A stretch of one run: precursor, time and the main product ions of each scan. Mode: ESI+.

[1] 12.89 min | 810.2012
strong (>30%): 810.205 616.175
medium (5-30%): 615.999 572.198
weak (<5%): 617.994

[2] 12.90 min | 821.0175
strong (>30%): 626.997
medium (5-30%): 450.972 821.007 609.037
weak (<5%): 239.004

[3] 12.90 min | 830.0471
strong (>30%): 618.002 812.029
medium (5-30%): 441.985 636.027 575.964
weak (<5%): 830.035 515.898

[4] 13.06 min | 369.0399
strong (>30%): 369.038 326.994 195.036
medium (5-30%): 156.998 193.020 116.968

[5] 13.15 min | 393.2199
strong (>30%): 195.035 149.022 314.981 332.869 376.263 232.981 332.925 310.987
medium (5-30%): 293.008 116.967 292.022 375.056 330.958 217.022 196.039 136.128

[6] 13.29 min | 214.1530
strong (>30%): 197.129 214.155 155.081 113.036
medium (5-30%): 127.088 158.027 85.041
weak (<5%): 128.091 131.088 70.066

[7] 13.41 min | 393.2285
strong (>30%): 149.023 195.035
medium (5-30%): 167.031
weak (<5%): 232.986 293.002

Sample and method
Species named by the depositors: Homo sapiens/Rattus norvegicus
Method: QTOF positive mode
Data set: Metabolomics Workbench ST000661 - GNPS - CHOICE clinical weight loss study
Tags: Metabolomics Workbench, ST000661, MS analysis
MassIVE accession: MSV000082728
